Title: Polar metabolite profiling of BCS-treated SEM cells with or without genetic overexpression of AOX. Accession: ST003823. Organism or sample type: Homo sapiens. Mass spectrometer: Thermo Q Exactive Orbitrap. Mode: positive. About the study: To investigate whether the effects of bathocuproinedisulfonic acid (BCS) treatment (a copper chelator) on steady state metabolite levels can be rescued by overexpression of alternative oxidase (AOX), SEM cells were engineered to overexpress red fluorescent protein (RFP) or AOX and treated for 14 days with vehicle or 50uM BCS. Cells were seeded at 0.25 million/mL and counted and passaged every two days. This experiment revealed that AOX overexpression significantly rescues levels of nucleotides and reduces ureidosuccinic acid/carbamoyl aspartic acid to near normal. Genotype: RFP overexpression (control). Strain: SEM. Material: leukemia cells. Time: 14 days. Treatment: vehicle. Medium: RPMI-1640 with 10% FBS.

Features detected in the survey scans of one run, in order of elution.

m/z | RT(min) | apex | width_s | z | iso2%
289.040 | 8.32 | 1.4e5 | 15 | - | -
134.019 | 8.32 | 1.3e5 | 13 | - | -
399.086 | 8.32 | 1.2e5 | 19 | - | -
217.082 | 8.32 | 1.2e5 | 15 | - | -
300.993 | 8.32 | 1.1e5 | 7 | - | -
349.086 | 8.32 | 1.1e5 | 19 | - | -
505.047 | 8.32 | 9.6e4 | 12 | - | -
356.959 | 8.32 | 9.5e4 | 6 | - | -
255.075 | 8.32 | 9.2e4 | 16 | - | -
129.066 | 8.32 | 8.9e4 | 19 | - | -
129.054 | 8.32 | 8.7e4 | 6 | - | -
143.034 | 8.32 | 8.2e4 | 7 | - | -
229.957 | 8.32 | 8.0e4 | 9 | - | -
172.096 | 8.32 | 7.9e4 | 84 | - | -
430.089 | 8.32 | 7.8e4 | 27 | - | -
88.063 | 8.32 | 7.7e4 | 7 | - | -
154.086 | 8.32 | 7.6e4 | 22 | - | -
550.063 | 8.32 | 7.3e4 | 7 | - | -
120.044 | 8.32 | 7.0e4 | 13 | - | -
184.038 | 8.32 | 6.4e4 | 24 | - | -
341.043 | 8.32 | 6.3e4 | 9 | - | -
244.117 | 8.32 | 6.1e4 | 19 | - | -
198.185 | 8.32 | 6.0e4 | 53 | - | -
228.122 | 8.32 | 5.3e4 | 17 | - | -
130.050 | 8.34 | 5.7e5 | 13 | - | -
250.091 | 8.34 | 5.5e5 | 18 | - | -
393.048 | 8.34 | 5.5e5 | 12 | - | -
391.052 | 8.34 | 5.4e5 | 12 | - | -
283.049 | 8.34 | 5.1e5 | 12 | - | -
287.043 | 8.34 | 4.8e5 | 12 | - | -
128.034 | 8.34 | 4.7e5 | 9 | - | -
111.007 | 8.34 | 4.3e5 | 9 | - | -
707.069 | 8.34 | 4.3e5 | 12 | - | -
442.057 | 8.34 | 4.1e5 | 12 | - | -
307.065 | 8.34 | 4.0e5 | 12 | - | -
189.039 | 8.34 | 3.9e5 | 10 | - | -
450.046 | 8.34 | 3.7e5 | 12 | - | -
230.006 | 8.34 | 3.6e5 | 16 | - | -
181.037 | 8.34 | 3.5e5 | 15 | - | -
157.013 | 8.34 | 3.5e5 | 10 | - | -
395.044 | 8.34 | 3.3e5 | 12 | - | -
90.055 | 8.34 | 3.1e5 | 12 | - | -
250.987 | 8.34 | 3.0e5 | 59 | - | -
503.049 | 8.34 | 3.0e5 | 12 | - | -
146.165 | 8.34 | 2.7e5 | 41 | - | -
245.065 | 8.34 | 2.7e5 | 12 | - | -
235.092 | 8.34 | 2.6e5 | 12 | - | -
721.049 | 8.34 | 2.5e5 | 12 | - | -
168.011 | 8.34 | 2.4e5 | 13 | - | -
240.071 | 8.34 | 2.4e5 | 10 | - | -
160.024 | 8.34 | 2.2e5 | 12 | - | -
215.066 | 8.34 | 2.2e5 | 12 | - | -
389.054 | 8.34 | 2.2e5 | 13 | - | -
660.059 | 8.34 | 2.2e5 | 7 | - | -
186.039 | 8.34 | 2.2e5 | 15 | - | -
359.011 | 8.34 | 2.1e5 | 9 | - | -
495.061 | 8.34 | 2.1e5 | 12 | - | -
140.034 | 8.34 | 2.0e5 | 9 | - | -
294.081 | 8.34 | 1.8e5 | 19 | - | -
276.070 | 8.34 | 1.6e5 | 21 | - | -
162.076 | 8.34 | 1.5e5 | 26 | - | -
305.058 | 8.34 | 1.5e5 | 10 | - | -
607.057 | 8.34 | 1.4e5 | 10 | - | -
164.055 | 8.34 | 1.4e5 | 19 | - | -
662.057 | 8.34 | 1.4e5 | 9 | - | -
261.060 | 8.34 | 1.4e5 | 12 | - | -
605.059 | 8.34 | 1.3e5 | 13 | - | -
79.007 | 8.34 | 1.3e5 | 12 | - | -
207.061 | 8.34 | 1.3e5 | 15 | - | -
406.129 | 8.34 | 1.3e5 | 16 | - | -
79.450 | 8.34 | 1.2e5 | 12 | - | -
189.050 | 8.34 | 1.2e5 | 15 | - | -
322.075 | 8.34 | 1.2e5 | 12 | - | -
130.061 | 8.34 | 1.2e5 | 16 | - | -
132.029 | 8.34 | 1.1e5 | 6 | - | -
452.043 | 8.34 | 1.1e5 | 13 | - | -
609.055 | 8.34 | 1.1e5 | 7 | - | -
270.118 | 8.34 | 1.1e5 | 16 | - | -
296.096 | 8.34 | 1.1e5 | 24 | - | -
213.094 | 8.34 | 1.1e5 | 13 | - | -
85.028 | 8.34 | 1.1e5 | 9 | - | -
244.081 | 8.34 | 1.1e5 | 13 | - | -
206.066 | 8.34 | 1.1e5 | 24 | - | -
554.052 | 8.34 | 1.1e5 | 12 | - | -
329.047 | 8.34 | 1.0e5 | 12 | - | -
112.039 | 8.34 | 1.0e5 | 15 | - | -
383.091 | 8.34 | 1.0e5 | 13 | - | -
184.073 | 8.34 | 1.0e5 | 16 | - | -
285.057 | 8.34 | 1.0e5 | 17 | - | -
197.044 | 8.34 | 9.5e4 | 13 | - | -
142.050 | 8.34 | 9.5e4 | 10 | - | -
268.102 | 8.34 | 9.4e4 | 13 | - | -
115.039 | 8.34 | 9.3e4 | 9 | - | -
100.039 | 8.34 | 9.3e4 | 12 | - | -
220.081 | 8.34 | 9.0e4 | 26 | - | -
178.071 | 8.34 | 8.9e4 | 18 | - | -
384.148 | 8.34 | 8.9e4 | 9 | - | -
452.320 | 8.34 | 8.4e4 | 42 | - | -
339.045 | 8.34 | 8.2e4 | 12 | - | -
127.050 | 8.34 | 8.1e4 | 22 | - | -
172.024 | 8.34 | 7.9e4 | 7 | - | -
276.195 | 8.34 | 7.5e4 | 24 | - | -
78.785 | 8.34 | 7.1e4 | 6 | - | -
79.672 | 8.34 | 7.0e4 | 7 | - | -
216.086 | 8.34 | 6.9e4 | 21 | - | -
131.045 | 8.34 | 5.6e4 | 12 | - | -
723.046 | 8.34 | 5.5e4 | 12 | - | -
105.090 | 8.34 | 5.5e4 | 7 | - | -
187.096 | 8.34 | 5.5e4 | 29 | - | -
242.087 | 8.37 | 5.5e5 | 12 | - | -
241.059 | 8.37 | 5.4e5 | 16 | - | -
248.016 | 8.37 | 5.1e5 | 13 | - | -
147.029 | 8.37 | 5.1e5 | 7 | - | -
233.026 | 8.37 | 4.9e5 | 7 | - | -
247.042 | 8.37 | 4.6e5 | 15 | - | -
129.018 | 8.37 | 4.3e5 | 7 | - | -
166.071 | 8.37 | 4.3e5 | 15 | - | -
233.076 | 8.37 | 4.3e5 | 41 | - | -
236.013 | 8.37 | 4.3e5 | 17 | - | -
224.076 | 8.37 | 3.8e5 | 12 | - | -
293.097 | 8.37 | 3.7e5 | 13 | - | -
176.055 | 8.37 | 3.4e5 | 7 | - | -
162.039 | 8.37 | 3.1e5 | 9 | - | -
158.044 | 8.37 | 2.4e5 | 7 | - | -
344.039 | 8.37 | 2.1e5 | 15 | - | -
182.027 | 8.37 | 1.9e5 | 21 | - | -
243.054 | 8.37 | 1.8e5 | 21 | - | -
215.016 | 8.37 | 1.5e5 | 6 | - | -
194.102 | 8.37 | 1.5e5 | 38 | - | -
259.092 | 8.37 | 1.3e5 | 15 | - | -
278.086 | 8.37 | 1.3e5 | 24 | - | -
168.069 | 8.37 | 1.2e5 | 25 | - | -
118.050 | 8.37 | 1.2e5 | 13 | - | -
203.052 | 8.37 | 1.1e5 | 7 | - | -
230.046 | 8.37 | 1.1e5 | 13 | - | -
397.042 | 8.37 | 1.1e5 | 7 | - | -
147.076 | 8.37 | 1.0e5 | 15 | - | -
119.034 | 8.37 | 1.0e5 | 12 | - | -
251.987 | 8.37 | 9.9e4 | 15 | - | -
118.013 | 8.37 | 9.8e4 | 9 | - | -
327.077 | 8.37 | 9.7e4 | 27 | - | -
139.075 | 8.37 | 9.2e4 | 18 | - | -
289.054 | 8.37 | 9.2e4 | 15 | - | -
180.050 | 8.37 | 8.8e4 | 7 | - | -
230.990 | 8.37 | 8.8e4 | 7 | - | -
303.067 | 8.37 | 7.8e4 | 6 | - | -
101.023 | 8.37 | 7.5e4 | 6 | - | -
266.087 | 8.37 | 7.5e4 | 22 | - | -
246.133 | 8.37 | 6.8e4 | 12 | - | -
403.007 | 8.37 | 6.7e4 | 6 | - | -
218.065 | 8.37 | 6.5e4 | 9 | - | -
198.010 | 8.37 | 6.0e4 | 25 | - | -
365.103 | 8.37 | 5.9e4 | 9 | - | -
362.064 | 8.39 | 1.7e5 | 9 | - | -
146.081 | 8.39 | 1.5e5 | 15 | - | -
319.062 | 8.39 | 1.3e5 | 14 | - | -
200.037 | 8.39 | 1.1e5 | 24 | - | -
353.053 | 8.39 | 1.0e5 | 8 | - | -
202.071 | 8.39 | 9.5e4 | 16 | - | -
166.090 | 8.39 | 9.2e4 | 20 | - | -
409.087 | 8.39 | 8.8e4 | 6 | - | -
414.043 | 8.39 | 8.6e4 | 8 | - | -
174.997 | 8.39 | 8.6e4 | 29 | - | -
169.086 | 8.39 | 8.2e4 | 23 | - | -
405.060 | 8.39 | 8.1e4 | 8 | - | -
301.052 | 8.39 | 7.4e4 | 17 | - | -
163.071 | 8.39 | 6.4e4 | 24 | - | -
258.109 | 8.42 | 4.0e5 | 12 | - | -
246.000 | 8.42 | 3.3e5 | 24 | - | -
319.075 | 8.42 | 2.8e5 | 9 | - | -
134.081 | 8.42 | 2.6e5 | 12 | - | -
410.071 | 8.42 | 2.6e5 | 12 | - | -
277.102 | 8.42 | 1.5e5 | 20 | - | -
291.068 | 8.42 | 1.1e5 | 12 | - | -
114.055 | 8.42 | 1.1e5 | 12 | - | -
236.149 | 8.42 | 9.9e4 | 9 | - | -
301.077 | 8.42 | 9.6e4 | 15 | - | -
472.238 | 8.42 | 6.7e4 | 11 | - | -
445.976 | 8.42 | 5.8e4 | 29 | - | -
409.075 | 8.42 | 4.5e4 | 6 | - | -
192.086 | 8.44 | 2.6e5 | 9 | - | -
196.073 | 8.44 | 2.1e5 | 14 | - | -
322.105 | 8.44 | 1.3e5 | 12 | - | -
302.097 | 8.44 | 1.0e5 | 12 | - | -
284.196 | 8.44 | 7.1e4 | 9 | - | -
230.113 | 8.44 | 6.3e4 | 14 | - | -
361.207 | 8.44 | 5.4e4 | 6 | - | -
236.112 | 8.44 | 4.2e4 | 12 | - | -
231.097 | 8.49 | 2.3e5 | 21 | - | -
666.128 | 8.49 | 8.0e4 | 11 | - | -
247.140 | 8.52 | 2.6e5 | 14 | - | -
314.084 | 8.52 | 2.3e5 | 11 | - | -
213.087 | 8.52 | 3.8e4 | 21 | - | -
307.025 | 8.54 | 4.8e4 | 11 | - | -
141.999 | 8.57 | 5.3e5 | 14 | - | -
219.097 | 8.57 | 2.5e5 | 12 | - | -
185.963 | 8.57 | 1.5e5 | 12 | - | -
123.988 | 8.57 | 1.3e5 | 15 | - | -
143.995 | 8.57 | 4.3e4 | 11 | - | -
346.123 | 8.57 | 4.3e4 | 8 | - | -
191.102 | 8.59 | 1.4e5 | 12 | - | -
205.118 | 8.59 | 1.3e5 | 11 | - | -
327.102 | 8.59 | 1.2e5 | 9 | - | -
187.108 | 8.59 | 1.0e5 | 11 | - | -
120.060 | 8.59 | 5.6e4 | 6 | - | -
201.087 | 8.59 | 5.2e4 | 12 | - | -
235.153 | 8.59 | 4.6e4 | 32 | - | -
431.382 | 8.59 | 3.9e4 | 26 | - | -
185.055 | 8.62 | 1.2e5 | 9 | - | -
225.048 | 8.62 | 9.9e4 | 11 | - | -
255.008 | 8.62 | 6.8e4 | 23 | - | -
162.998 | 8.62 | 5.3e4 | 24 | - | -
293.084 | 8.62 | 4.6e4 | 12 | - | -
358.196 | 8.62 | 4.0e4 | 8 | - | -
137.071 | 8.62 | 3.8e4 | 11 | - | -
310.112 | 8.64 | 3.2e5 | 12 | 1 | -
332.094 | 8.64 | 2.2e5 | 12 | - | -
274.092 | 8.64 | 1.6e5 | 20 | - | -
164.067 | 8.64 | 1.0e5 | 27 | - | -
253.179 | 8.64 | 5.0e4 | 27 | - | -
294.226 | 8.64 | 4.5e4 | 18 | - | -
348.068 | 8.64 | 4.0e4 | 11 | - | -
179.081 | 8.64 | 3.7e4 | 15 | - | -
88.112 | 8.67 | 4.5e5 | 14 | - | -
124.072 | 8.67 | 1.9e5 | 11 | - | -
292.102 | 8.67 | 1.6e5 | 14 | - | -
461.357 | 8.67 | 7.2e4 | 29 | - | -
120.061 | 8.67 | 6.8e4 | 6 | - | -
157.133 | 8.67 | 6.8e4 | 29 | - | -
581.007 | 8.67 | 6.3e4 | 11 | - | -
159.113 | 8.67 | 5.6e4 | 27 | - | -
91.054 | 8.67 | 5.2e4 | 29 | - | -
179.037 | 8.67 | 5.1e4 | 6 | - | -
316.117 | 8.67 | 4.3e4 | 8 | - | -
403.303 | 8.67 | 4.3e4 | 18 | - | -
199.096 | 8.67 | 4.1e4 | 18 | - | -
179.128 | 8.67 | 4.0e4 | 26 | - | -
196.064 | 8.70 | 2.1e5 | 8 | - | -
328.113 | 8.70 | 6.7e4 | 6 | - | -
537.165 | 8.70 | 6.6e4 | 33 | - | -
138.091 | 8.70 | 6.1e4 | 40 | - | -
186.149 | 8.70 | 5.6e4 | 17 | - | -
87.104 | 8.70 | 5.3e4 | 27 | - | -
164.143 | 8.70 | 5.1e4 | 27 | - | -
156.138 | 8.70 | 4.8e4 | 23 | - | -
136.105 | 8.70 | 4.5e4 | 14 | - | -
95.060 | 8.70 | 3.8e4 | 11 | - | -
130.105 | 8.70 | 3.8e4 | 9 | - | -
272.185 | 8.70 | 3.8e4 | 18 | - | -
172.169 | 8.70 | 3.6e4 | 12 | - | -
132.060 | 8.72 | 4.1e5 | 7 | - | -
132.058 | 8.72 | 1.8e5 | 10 | - | -
343.152 | 8.72 | 1.6e5 | 13 | - | -
132.105 | 8.72 | 1.1e5 | 16 | - | -
401.212 | 8.72 | 1.0e5 | 24 | - | -
211.019 | 8.72 | 8.2e4 | 12 | - | -
372.115 | 8.72 | 7.2e4 | 12 | - | -
293.010 | 8.72 | 7.0e4 | 10 | - | -
295.210 | 8.72 | 6.2e4 | 33 | - | -
196.126 | 8.72 | 5.4e4 | 24 | - | -
339.101 | 8.72 | 4.7e4 | 12 | - | -
180.044 | 8.72 | 4.3e4 | 17 | - | -
89.071 | 8.72 | 4.1e4 | 24 | - | -
219.174 | 8.72 | 3.9e4 | 18 | - | -
75.055 | 8.72 | 3.7e4 | 21 | - | -
123.040 | 8.75 | 1.8e5 | 27 | - | -
191.127 | 8.75 | 8.6e4 | 30 | - | -
210.042 | 8.75 | 7.5e4 | 10 | - | -
234.982 | 8.75 | 4.9e4 | 18 | - | -
147.091 | 8.75 | 4.5e4 | 26 | - | -
125.096 | 8.75 | 4.4e4 | 23 | - | -
237.196 | 8.75 | 4.2e4 | 26 | - | -
295.056 | 8.75 | 4.1e4 | 23 | - | -
230.174 | 8.75 | 3.8e4 | 23 | - | -
133.062 | 8.77 | 2.8e5 | 15 | - | -
358.070 | 8.77 | 1.9e5 | 12 | - | -
165.080 | 8.77 | 1.0e5 | 10 | - | -
332.146 | 8.77 | 8.9e4 | 10 | - | -
181.122 | 8.77 | 8.0e4 | 20 | - | -
141.138 | 8.77 | 7.9e4 | 29 | - | -
272.137 | 8.77 | 7.7e4 | 21 | - | -
97.991 | 8.77 | 7.3e4 | 27 | - | -
211.096 | 8.77 | 6.6e4 | 127 | - | -
162.112 | 8.77 | 4.5e4 | 26 | - | -
317.180 | 8.77 | 4.3e4 | 9 | - | -
176.091 | 8.79 | 2.7e5 | 12 | - | -
371.040 | 8.79 | 2.3e5 | 12 | - | -
377.049 | 8.79 | 8.4e4 | 21 | - | -
366.130 | 8.79 | 6.8e4 | 10 | - | -
370.195 | 8.79 | 6.8e4 | 9 | - | -
203.175 | 8.79 | 6.4e4 | 27 | - | -
116.107 | 8.79 | 5.8e4 | 32 | - | -
70.065 | 8.79 | 4.5e4 | 26 | - | -
664.453 | 8.79 | 4.4e4 | 24 | - | -
126.055 | 8.79 | 4.4e4 | 20 | - | -
99.055 | 8.79 | 3.9e4 | 17 | - | -
139.988 | 8.79 | 3.8e4 | 15 | - | -
566.153 | 8.79 | 3.8e4 | 7 | - | -
128.143 | 8.82 | 4.3e5 | 65 | - | -
133.073 | 8.82 | 2.4e5 | 9 | - | -
290.134 | 8.82 | 1.7e5 | 13 | - | -
375.196 | 8.82 | 1.4e5 | 12 | - | -
444.378 | 8.82 | 1.0e5 | 30 | - | -
120.044 | 8.82 | 1.0e5 | 7 | - | -
95.101 | 8.82 | 8.4e4 | 12 | - | -
158.165 | 8.82 | 8.1e4 | 30 | - | -
285.093 | 8.82 | 6.5e4 | 35 | - | -
159.149 | 8.82 | 5.8e4 | 21 | - | -
358.366 | 8.82 | 5.0e4 | 24 | - | -
137.096 | 8.82 | 4.3e4 | 23 | - | -
156.987 | 8.82 | 3.6e4 | 18 | - | -
175.072 | 8.84 | 4.3e5 | 10 | - | -
251.123 | 8.84 | 3.9e5 | 10 | - | -
135.095 | 8.84 | 2.4e5 | 10 | - | -
284.105 | 8.84 | 1.8e5 | 9 | - | -
362.082 | 8.84 | 1.6e5 | 9 | - | -
86.096 | 8.84 | 1.0e5 | 10 | - | -
688.106 | 8.84 | 1.0e5 | 6 | - | -
139.018 | 8.84 | 9.8e4 | 30 | - | -
176.080 | 8.84 | 7.9e4 | 9 | - | -
114.066 | 8.84 | 7.4e4 | 15 | - | -
131.162 | 8.84 | 6.0e4 | 32 | - | -
71.085 | 8.84 | 4.7e4 | 10 | - | -
71.085 | 8.84 | 4.5e4 | 23 | - | -
87.044 | 8.84 | 4.4e4 | 23 | - | -
207.123 | 8.84 | 4.2e4 | 24 | - | -
294.108 | 8.87 | 3.4e5 | 10 | - | -
132.107 | 8.87 | 9.9e4 | 10 | - | -
647.454 | 8.87 | 6.9e4 | 15 | - | -
123.100 | 8.87 | 6.5e4 | 38 | - | -
274.274 | 8.87 | 6.2e4 | 27 | - | -
463.144 | 8.87 | 5.5e4 | 7 | - | -
441.129 | 8.89 | 2.9e5 | 10 | - | -
98.984 | 8.89 | 1.8e5 | 9 | - | -
309.128 | 8.89 | 1.1e5 | 7 | - | -
544.174 | 8.89 | 5.9e4 | 12 | - | -
164.091 | 8.92 | 5.3e5 | 18 | - | -
184.073 | 8.92 | 4.8e5 | 13 | - | -
259.107 | 8.92 | 3.6e5 | 13 | - | -
86.096 | 8.92 | 1.9e5 | 9 | - | -
71.073 | 8.92 | 1.2e5 | 10 | - | -
460.202 | 8.92 | 9.7e4 | 32 | - | -
256.175 | 8.92 | 9.0e4 | 35 | - | -
117.076 | 8.92 | 7.1e4 | 18 | - | -
326.252 | 8.92 | 5.4e4 | 24 | - | -
207.159 | 8.92 | 4.7e4 | 30 | - | -
231.097 | 8.94 | 5.3e5 | 10 | - | -
204.043 | 8.94 | 5.1e5 | 37 | - | -
345.054 | 8.94 | 4.8e5 | 10 | - | -
143.056 | 8.94 | 4.4e5 | 7 | - | -
214.032 | 8.94 | 4.1e5 | 7 | - | -
416.058 | 8.94 | 3.5e5 | 6 | - | -
398.015 | 8.94 | 3.5e5 | 16 | - | -
173.055 | 8.94 | 3.1e5 | 19 | - | -
297.056 | 8.94 | 3.0e5 | 6 | - | -
399.031 | 8.94 | 2.5e5 | 10 | - | -
275.087 | 8.94 | 2.0e5 | 18 | - | -
430.107 | 8.94 | 1.8e5 | 7 | - | -
230.078 | 8.94 | 1.7e5 | 7 | - | -
376.066 | 8.94 | 1.7e5 | 19 | - | -
266.086 | 8.94 | 1.6e5 | 16 | - | -
84.043 | 8.94 | 1.6e5 | 12 | - | -
758.073 | 8.94 | 1.5e5 | 12 | - | -
203.066 | 8.94 | 1.4e5 | 16 | - | -
412.087 | 8.94 | 1.4e5 | 34 | - | -
449.049 | 8.94 | 1.3e5 | 7 | - | -
199.169 | 8.94 | 1.2e5 | 108 | - | -
182.027 | 8.94 | 1.2e5 | 38 | - | -
101.016 | 8.94 | 1.2e5 | 10 | - | -
294.081 | 8.94 | 1.2e5 | 15 | - | -
277.102 | 8.94 | 1.2e5 | 12 | - | -
456.059 | 8.94 | 1.2e5 | 12 | - | -
274.103 | 8.94 | 1.1e5 | 22 | - | -
227.102 | 8.94 | 9.2e4 | 15 | - | -
157.073 | 8.94 | 8.5e4 | 22 | - | -
260.076 | 8.94 | 8.1e4 | 12 | - | -
123.117 | 8.94 | 5.5e4 | 25 | - | -
144.982 | 8.97 | 5.7e5 | 218 | - | -
190.034 | 8.97 | 4.9e5 | 13 | - | -
156.029 | 8.97 | 4.3e5 | 18 | - | -
773.068 | 8.97 | 4.0e5 | 9 | - | -
293.097 | 8.97 | 3.7e5 | 35 | - | -
146.045 | 8.97 | 3.7e5 | 16 | - | -
398.031 | 8.97 | 3.5e5 | 12 | - | -
146.980 | 8.97 | 2.5e5 | 19 | - | -
263.076 | 8.97 | 2.5e5 | 12 | - | -
284.096 | 8.97 | 2.3e5 | 9 | - | -
324.090 | 8.97 | 2.3e5 | 10 | - | -
736.096 | 8.97 | 2.2e5 | 12 | - | -
155.045 | 8.97 | 1.8e5 | 13 | - | -
414.059 | 8.97 | 1.4e5 | 24 | - | -
215.066 | 8.97 | 1.4e5 | 12 | - | -
366.065 | 8.97 | 1.3e5 | 13 | - | -
207.047 | 8.97 | 9.4e4 | 9 | - | -
775.066 | 8.97 | 8.9e4 | 7 | - | -
324.022 | 8.97 | 8.6e4 | 10 | - | -
287.047 | 8.97 | 8.4e4 | 18 | - | -
450.034 | 8.97 | 8.3e4 | 10 | - | -
214.099 | 8.97 | 8.0e4 | 15 | - | -
335.014 | 8.97 | 7.6e4 | 10 | - | -
